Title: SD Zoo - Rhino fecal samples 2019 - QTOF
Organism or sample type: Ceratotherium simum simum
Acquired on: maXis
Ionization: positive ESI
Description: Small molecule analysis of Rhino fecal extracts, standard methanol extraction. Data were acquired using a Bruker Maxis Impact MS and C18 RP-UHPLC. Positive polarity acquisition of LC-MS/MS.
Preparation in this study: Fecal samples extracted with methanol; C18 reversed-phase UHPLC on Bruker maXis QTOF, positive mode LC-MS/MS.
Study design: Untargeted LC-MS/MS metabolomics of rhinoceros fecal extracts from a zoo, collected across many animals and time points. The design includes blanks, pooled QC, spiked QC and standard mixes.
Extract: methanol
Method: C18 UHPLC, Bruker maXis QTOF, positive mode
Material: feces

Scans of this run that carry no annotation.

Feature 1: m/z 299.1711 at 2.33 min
-----
86.0722; 7
89.0602; 11
110.0986; 9
133.0873; 6
153.1026; 6
154.0984; 8
164.0806; 6
199.1147; 5
281.1566; 6
297.1840; 5
299.1705; 100
-----

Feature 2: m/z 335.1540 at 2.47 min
-----
111.0916; 100
112.0954; 9
128.1188; 5
154.0963; 10
182.1288; 28
183.1299; 5
301.1635; 8
335.1526; 5
-----

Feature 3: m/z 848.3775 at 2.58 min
-----
126.0555; 21
168.0646; 13
170.0793; 5
198.0767; 9
212.0913; 28
240.0891; 24
258.0974; 72
259.1025; 10
348.1287; 100
349.1285; 6
-----

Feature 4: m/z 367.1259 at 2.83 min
-----
111.0918; 100
112.0922; 5
123.0472; 6
126.0532; 6
136.0771; 7
137.0054; 14
138.0096; 4
145.1001; 4
154.0284; 4
164.1164; 4
173.1271; 7
193.0939; 5
198.1053; 30
199.1091; 6
207.0768; 6
208.0437; 7
289.1183; 20
349.1407; 4
365.2048; 6
-----

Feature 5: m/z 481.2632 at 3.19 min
-----
86.0956; 6
110.0700; 14
123.0449; 7
138.0898; 6
142.0453; 5
156.0757; 25
188.1282; 5
234.1349; 6
253.0885; 5
267.1148; 9
285.1286; 6
301.1008; 6
307.1119; 6
435.2509; 7
436.2856; 7
464.2775; 16
466.1943; 6
481.2618; 100
-----

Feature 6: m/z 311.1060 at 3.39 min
-----
126.0549; 5
137.0055; 100
138.0094; 8
139.0011; 4
154.0323; 17
208.0423; 24
-----

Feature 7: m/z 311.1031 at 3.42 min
-----
107.0493; 13
123.0448; 22
126.0554; 4
137.0059; 100
138.0081; 6
139.0031; 6
145.0645; 12
154.0315; 16
201.0564; 5
208.0419; 23
219.0817; 9
221.0971; 4
231.0817; 4
237.0915; 11
247.0755; 84
248.0791; 18
254.1730; 4
265.0865; 16
266.0873; 4
275.0704; 6
293.0806; 5
-----

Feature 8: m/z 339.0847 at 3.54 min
-----
124.0745; 7
135.1178; 4
136.0751; 34
137.0741; 5
145.0643; 4
149.0605; 4
152.0708; 4
161.0962; 5
163.0766; 5
164.0709; 100
165.0725; 7
166.0724; 4
182.0815; 16
209.0760; 9
322.2044; 4
339.0883; 4
-----

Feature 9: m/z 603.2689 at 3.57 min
-----
227.0582; 23
245.0702; 46
246.0740; 4
263.0803; 67
264.0843; 6
281.0890; 5
415.1637; 100
416.1682; 19
417.1657; 5
433.1753; 6
-----

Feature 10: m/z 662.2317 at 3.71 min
-----
267.1021; 22
268.1051; 4
295.0968; 100
296.0997; 20
313.1065; 12
-----

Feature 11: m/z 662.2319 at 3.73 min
-----
267.1015; 20
295.0964; 100
296.0995; 21
313.1068; 11
-----

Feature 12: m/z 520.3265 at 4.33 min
-----
101.0598; 2
119.0858; 2
169.0972; 2
181.0819; 2
192.1058; 2
193.0825; 2
199.0101; 2
219.0705; 2
223.0965; 2
249.1531; 2
255.1164; 4
256.1272; 2
271.1214; 3
291.1700; 2
293.1360; 5
295.1131; 3
297.1311; 3
325.0667; 2
384.2531; 5
402.2663; 6
403.2668; 2
420.2708; 6
445.2694; 2
467.3809; 2
477.1005; 2
517.3168; 4
518.3167; 6
520.3257; 100
-----

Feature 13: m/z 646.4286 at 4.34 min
-----
100.1124; 100
101.1165; 6
120.0804; 5
137.0583; 4
171.0769; 8
205.1328; 8
218.1655; 9
236.1754; 24
237.1817; 6
270.1825; 27
271.1895; 5
298.1766; 91
299.1802; 12
349.2560; 8
351.2155; 4
411.2595; 15
412.2617; 5
646.4280; 92
-----

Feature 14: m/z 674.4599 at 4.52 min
-----
100.1122; 50
101.1152; 3
120.0788; 3
123.0413; 4
137.0613; 5
185.0908; 4
193.0839; 4
205.1310; 11
250.1931; 16
255.1190; 4
266.1135; 3
267.1166; 4
284.1984; 13
311.1415; 3
312.1920; 71
313.1341; 3
313.1968; 7
318.2149; 4
349.1974; 7
351.2141; 10
355.0813; 6
363.2755; 4
365.1692; 3
367.1711; 3
367.2141; 4
369.1574; 3
371.2111; 3
383.1695; 5
385.1918; 3
425.2797; 14
445.3210; 3
611.3316; 3
629.3976; 5
630.4020; 6
632.4150; 3
674.4599; 100
-----

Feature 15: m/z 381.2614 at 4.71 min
-----
107.0843; 5
109.0976; 6
121.0647; 10
121.1030; 9
123.0453; 10
123.0796; 7
133.1011; 8
145.0986; 6
163.1080; 6
179.0668; 6
191.0208; 6
193.0831; 5
209.0775; 7
237.1061; 6
251.0941; 5
253.1442; 9
255.1152; 5
278.0216; 6
293.1368; 5
323.1492; 5
363.2485; 10
365.2711; 6
379.2094; 6
381.2597; 100
-----

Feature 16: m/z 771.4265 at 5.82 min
-----
123.0420; 4
137.0568; 4
179.1064; 3
181.0884; 3
182.0877; 1
237.1134; 3
279.1182; 2
311.1456; 3
329.1601; 2
335.2276; 2
339.1402; 3
341.1555; 2
369.1893; 2
383.1623; 2
385.1634; 2
394.1977; 6
394.7017; 3
413.2232; 2
425.2160; 2
753.4173; 4
754.4276; 2
769.3816; 2
769.5135; 2
771.4252; 100
-----

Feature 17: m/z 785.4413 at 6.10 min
-----
123.0409; 10
137.0556; 10
159.1182; 9
175.0278; 5
179.0672; 5
179.1046; 6
181.0811; 5
195.0985; 9
197.0776; 6
197.1144; 4
209.0798; 5
223.0893; 6
255.1172; 9
267.1242; 6
271.1493; 6
281.1356; 7
295.1533; 11
311.1476; 6
323.1875; 5
367.1671; 5
385.1765; 4
425.2081; 5
437.2762; 5
439.1980; 4
441.2229; 5
451.1462; 5
495.2897; 5
767.4266; 6
782.4616; 5
783.4830; 5
783.5400; 5
785.4398; 100
-----

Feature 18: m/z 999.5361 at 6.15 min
-----
137.0572; 3
181.0815; 3
195.0802; 4
271.1132; 4
382.2257; 3
512.2545; 3
569.2770; 6
577.3003; 3
935.5391; 76
936.4747; 5
936.5399; 40
937.5435; 12
938.5360; 3
996.4939; 3
997.5463; 4
997.6033; 5
999.5403; 100
-----

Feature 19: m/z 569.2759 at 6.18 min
-----
121.0611; 3
123.0436; 7
123.0804; 5
137.0956; 3
138.0637; 3
145.0533; 4
147.1183; 4
169.1219; 3
195.1024; 5
197.0797; 9
209.0794; 12
211.0978; 4
223.0968; 4
237.1027; 5
249.1096; 4
251.1281; 6
277.1643; 3
279.1181; 4
293.1359; 3
309.1582; 4
323.1094; 4
325.0983; 3
325.1635; 5
349.1678; 4
437.2076; 4
497.2989; 6
498.2891; 3
523.2368; 4
529.8099; 3
539.2531; 4
541.2936; 4
551.2233; 3
566.3370; 3
567.2599; 22
567.3656; 7
569.2777; 100
-----

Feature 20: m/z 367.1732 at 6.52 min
-----
121.0619; 6
123.0790; 12
130.0642; 5
135.1173; 7
145.0983; 5
152.0806; 5
165.0910; 12
171.1136; 5
179.0698; 6
181.0845; 7
194.1329; 7
223.0887; 6
237.1129; 12
265.0993; 5
306.0847; 5
307.1504; 5
334.0889; 5
337.0717; 28
338.0701; 12
347.2590; 18
352.0942; 8
353.0989; 7
365.1297; 7
365.1971; 5
365.2705; 100
-----

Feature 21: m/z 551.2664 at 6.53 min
-----
109.1017; 3
123.0425; 7
137.0624; 3
159.1167; 4
175.0248; 5
179.0666; 4
193.1171; 3
195.0995; 6
197.0811; 4
209.0755; 4
237.1075; 3
249.1074; 4
255.1284; 5
277.1740; 3
291.1246; 4
293.1337; 3
295.1185; 4
309.1348; 7
363.1812; 3
365.2344; 3
479.2834; 3
492.2525; 4
521.2717; 4
533.3448; 3
548.3108; 3
549.3218; 4
549.3693; 4
551.2624; 100
-----

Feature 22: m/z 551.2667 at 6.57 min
-----
95.0857; 6
97.0282; 5
123.0403; 20
137.0585; 8
137.1007; 6
139.0752; 5
155.1073; 6
163.0728; 8
177.0595; 6
179.0683; 7
181.0795; 10
183.0611; 5
197.0809; 6
211.0965; 9
223.0947; 9
235.1293; 5
257.1274; 6
267.1203; 7
293.1702; 6
295.1537; 8
302.1425; 5
307.1122; 5
307.1768; 6
321.1634; 6
492.2653; 8
549.2537; 6
549.3207; 9
551.2651; 100
-----

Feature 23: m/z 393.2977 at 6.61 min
-----
219.0989; 5
223.0940; 8
265.0963; 5
291.1739; 6
333.1639; 6
391.1938; 6
391.2466; 12
393.2990; 100
-----

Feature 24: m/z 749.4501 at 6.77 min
-----
89.0607; 5
97.0660; 2
121.0661; 4
124.0789; 2
133.0856; 6
137.0588; 3
155.0971; 2
159.1117; 2
165.0890; 2
177.1097; 2
193.0842; 2
195.1005; 4
209.0806; 2
221.1185; 1
221.1364; 2
235.1294; 2
239.1271; 2
247.2043; 6
255.1197; 3
255.1535; 2
267.1246; 2
271.1180; 2
291.2327; 4
295.1152; 2
313.1522; 1
367.1667; 2
407.2087; 2
449.1913; 2
451.2309; 2
459.2242; 2
705.4236; 2
705.9275; 3
706.4040; 3
746.4581; 2
747.4656; 3
749.4476; 100
-----

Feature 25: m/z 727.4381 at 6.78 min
-----
89.0599; 2
121.0653; 2
123.0398; 3
133.0848; 4
137.0595; 2
144.0762; 1
155.1016; 1
165.0905; 2
177.1119; 3
179.0788; 1
181.0835; 1
193.0841; 3
195.0963; 2
197.0788; 3
209.0766; 2
209.1153; 2
237.1095; 3
255.1209; 1
291.2283; 2
311.1466; 2
341.1581; 2
351.1456; 2
378.1764; 2
385.1753; 2
397.1904; 2
399.1988; 1
407.2033; 1
411.2451; 1
463.2247; 1
483.2513; 2
683.4158; 2
724.4214; 2
724.5013; 2
725.4296; 2
725.5099; 2
727.4373; 100
-----

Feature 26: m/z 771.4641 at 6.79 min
-----
89.0594; 5
121.0677; 3
123.0431; 3
125.0222; 3
133.0877; 3
153.0908; 3
165.0486; 3
165.0907; 2
166.0891; 3
177.1134; 4
179.1090; 3
195.0993; 3
197.0772; 4
207.1011; 3
209.0755; 3
247.2017; 3
251.1193; 3
254.1125; 3
265.1031; 2
275.2015; 3
279.1647; 2
293.1272; 2
295.1529; 3
323.1512; 3
323.1829; 2
337.1300; 2
381.1558; 3
397.1780; 3
407.1998; 3
413.1829; 3
451.2285; 2
727.4373; 5
728.4357; 6
769.3868; 3
769.4639; 5
771.4633; 100
-----

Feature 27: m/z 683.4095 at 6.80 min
-----
87.0431; 2
89.0592; 4
121.0633; 2
123.0418; 4
124.0825; 2
133.0874; 4
137.0574; 4
149.1002; 2
165.0505; 2
165.0910; 2
177.1125; 3
181.0822; 3
183.0666; 2
193.0842; 2
195.0983; 4
197.0773; 4
203.1087; 2
205.0838; 2
209.0773; 5
223.0986; 2
237.1125; 5
253.1049; 3
291.2376; 2
311.1411; 2
319.2259; 2
325.1615; 3
341.1639; 2
381.1949; 2
383.1715; 2
385.1860; 3
640.3781; 2
680.3845; 2
680.4675; 2
681.3972; 3
681.4362; 3
683.4064; 100
-----

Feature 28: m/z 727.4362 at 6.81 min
-----
89.0608; 3
101.0583; 3
121.0663; 3
123.0393; 7
133.0869; 3
137.0574; 4
163.1080; 3
164.0821; 3
193.0827; 3
195.0990; 5
197.0777; 6
209.0762; 3
221.1178; 3
235.1304; 3
251.1244; 4
253.1014; 4
291.1520; 5
291.2327; 5
293.1368; 4
295.1176; 7
295.1494; 3
307.1526; 3
311.1474; 3
329.1584; 4
351.1765; 4
353.1573; 3
365.1946; 3
367.2038; 3
457.3329; 6
495.2468; 2
683.4133; 4
683.9403; 3
724.5183; 4
725.3677; 4
725.4308; 3
727.4351; 100
-----

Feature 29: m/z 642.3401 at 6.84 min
-----
120.0810; 48
121.0644; 11
123.0393; 17
146.0613; 11
149.0929; 11
184.0622; 28
195.1002; 14
197.0766; 22
198.0907; 16
199.0719; 20
209.0760; 14
212.0573; 10
213.1022; 15
221.1131; 15
229.0859; 11
237.1082; 13
239.0822; 13
241.0973; 39
267.0745; 29
268.0765; 12
271.1094; 13
277.0871; 11
339.1384; 13
368.2576; 21
380.2616; 11
396.1551; 20
407.1316; 15
449.2467; 14
450.2440; 10
578.3160; 17
594.3607; 13
624.3349; 14
639.3830; 96
639.4570; 20
639.8855; 100
640.3882; 47
-----

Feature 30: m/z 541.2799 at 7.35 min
-----
119.0845; 3
123.0413; 10
123.0814; 5
137.0574; 6
139.0756; 3
155.0672; 3
165.0889; 3
179.0697; 4
181.0846; 6
223.0931; 3
237.1098; 9
277.1408; 3
281.1386; 4
283.1169; 3
283.2672; 4
295.1173; 5
295.1489; 5
311.1471; 4
340.3185; 4
341.3281; 4
453.2301; 5
464.2228; 4
465.2255; 16
466.2292; 3
479.2833; 7
482.2791; 3
497.2817; 4
510.2572; 3
513.2455; 3
520.2471; 4
538.2530; 42
538.3381; 3
539.2585; 17
539.3698; 3
539.4025; 3
541.2814; 100
-----

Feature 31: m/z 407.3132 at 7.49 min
-----
101.0584; 8
105.0727; 6
123.0399; 9
167.0644; 6
179.0674; 7
179.1009; 6
181.0862; 7
193.0822; 10
223.0181; 7
237.1106; 16
251.1230; 6
285.1735; 6
352.1866; 6
405.2172; 16
407.3117; 100
-----

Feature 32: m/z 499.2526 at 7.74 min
-----
97.0671; 22
100.0763; 100
121.0624; 36
123.0405; 85
123.0825; 27
137.0595; 28
137.0970; 20
153.0511; 23
154.0875; 24
179.0658; 28
179.1041; 43
181.0856; 66
183.0616; 22
193.0807; 57
195.0992; 48
197.0786; 24
209.0759; 57
212.1770; 34
213.1095; 21
221.1194; 23
223.0997; 33
230.1869; 97
231.1844; 37
235.1284; 37
237.1136; 67
239.0918; 30
252.1309; 21
253.1064; 22
253.1367; 20
267.1187; 24
281.1404; 22
295.1511; 34
311.1490; 23
497.2589; 29
497.2888; 30
497.3573; 60
-----

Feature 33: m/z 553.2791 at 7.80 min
-----
123.0409; 9
137.0581; 4
181.0835; 5
197.0771; 4
237.1072; 4
267.1200; 5
295.1516; 4
462.2466; 12
463.2503; 10
478.2351; 4
495.2748; 8
496.2918; 4
523.2684; 24
524.2734; 10
525.2880; 5
533.2565; 5
535.2727; 41
536.2729; 14
550.2498; 8
551.2651; 89
553.2797; 100
-----

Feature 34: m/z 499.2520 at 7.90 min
-----
123.0425; 100
137.0580; 76
163.0742; 21
166.1047; 17
179.0692; 21
179.1063; 30
181.0860; 47
183.0614; 22
193.0795; 21
195.1010; 76
197.0746; 30
203.1027; 17
209.0781; 33
209.1124; 20
211.0928; 25
223.0906; 27
237.1088; 71
249.1123; 24
251.1215; 30
253.1434; 25
255.1196; 37
267.1199; 17
293.1376; 32
295.1604; 21
309.1653; 44
311.1489; 24
325.1647; 32
351.1812; 23
353.1908; 17
441.2196; 19
442.2276; 25
483.3496; 20
496.2774; 67
497.2784; 70
497.3661; 35
499.2454; 22
-----

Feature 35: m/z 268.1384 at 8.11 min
-----
98.9833; 7
123.0817; 8
182.0855; 6
187.0803; 8
188.0855; 16
189.0914; 12
194.0829; 15
195.0926; 53
196.0963; 14
197.1041; 21
201.0938; 29
202.1004; 78
203.1058; 48
204.1120; 21
207.0898; 12
209.1073; 49
210.1102; 24
211.1211; 15
216.0967; 37
217.1224; 32
218.1328; 12
219.1360; 18
222.1114; 7
223.1054; 27
224.1272; 39
225.1366; 10
226.1057; 6
230.1105; 10
231.1121; 5
231.1401; 5
232.1250; 6
237.1069; 7
238.1270; 100
-----

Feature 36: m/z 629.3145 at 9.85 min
-----
123.0411; 100
137.0583; 39
163.0715; 16
179.0699; 22
181.0831; 42
183.0650; 18
193.0841; 22
195.0991; 42
197.0780; 40
209.0766; 50
221.1166; 26
223.0927; 24
235.1287; 16
237.1103; 37
239.0907; 19
239.1248; 15
251.1232; 31
253.1037; 29
253.1413; 20
255.1208; 45
267.1244; 20
269.1358; 26
295.1507; 33
309.1264; 18
309.1701; 17
311.1440; 19
313.1632; 21
323.1456; 26
325.1623; 26
327.1426; 23
329.1590; 44
341.1568; 20
351.1778; 16
627.3291; 20
627.5272; 35
629.3237; 18
-----

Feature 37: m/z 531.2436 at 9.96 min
-----
97.0637; 11
121.0604; 13
123.0417; 100
137.0578; 47
139.0718; 15
163.0703; 13
165.0501; 14
179.1046; 21
181.0843; 44
183.0624; 20
193.0836; 17
195.0977; 32
197.0773; 50
209.0788; 26
211.0954; 33
223.0928; 12
235.1300; 12
237.1092; 27
251.1248; 23
253.1047; 12
255.1185; 50
265.1025; 11
267.1161; 19
269.1346; 25
271.1152; 15
283.1154; 21
295.1517; 12
311.1435; 11
325.1667; 12
341.1562; 11
369.1888; 11
399.1975; 11
403.1905; 13
529.2638; 16
529.3514; 13
529.4608; 64
-----

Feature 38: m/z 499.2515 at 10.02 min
-----
121.0621; 23
123.0412; 100
137.0567; 41
139.0744; 15
163.0725; 23
165.0522; 16
165.0897; 16
177.0903; 22
179.0682; 35
179.1048; 26
181.0828; 61
183.0620; 26
193.0831; 22
195.0997; 45
197.0790; 40
209.0788; 25
211.0923; 14
221.1165; 30
223.0924; 30
235.1317; 41
237.1089; 80
249.1127; 14
251.1240; 35
253.1025; 19
253.1404; 17
255.1210; 40
267.1195; 17
279.1237; 15
295.1499; 44
309.1293; 16
309.1672; 21
311.1465; 16
325.1658; 14
369.1905; 26
497.2719; 17
499.2477; 22
-----

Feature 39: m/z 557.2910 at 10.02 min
-----
121.0618; 23
123.0419; 100
137.0576; 34
165.0516; 28
179.0684; 19
179.1039; 26
181.0835; 76
183.0641; 17
193.0821; 33
195.1017; 47
197.0779; 26
209.0779; 40
211.0930; 34
223.0958; 36
235.1298; 29
237.1099; 37
239.0903; 19
239.1253; 17
249.1133; 16
251.0889; 19
251.1221; 25
255.1206; 31
267.1201; 21
271.1140; 16
293.1725; 14
295.1139; 15
295.1509; 38
309.1304; 15
309.1680; 21
311.1451; 21
313.1597; 19
329.1581; 32
351.1751; 20
555.2806; 32
555.3228; 15
557.2935; 38
-----

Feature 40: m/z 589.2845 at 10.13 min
-----
121.0603; 19
123.0422; 100
137.0563; 64
165.0526; 26
179.0660; 22
181.0830; 67
193.0804; 18
195.1027; 33
197.0780; 61
209.0786; 35
209.1180; 15
211.0944; 28
225.0728; 15
235.1327; 15
237.1101; 46
251.1263; 23
253.1051; 17
253.1412; 20
255.1200; 46
267.1201; 40
283.1155; 35
291.1198; 14
295.1521; 14
309.1691; 17
311.1455; 19
313.1615; 31
325.1559; 21
329.1577; 59
341.1566; 32
343.1717; 14
385.1812; 17
587.2728; 25
587.3019; 28
587.4208; 16
587.5020; 48
587.5507; 22
-----
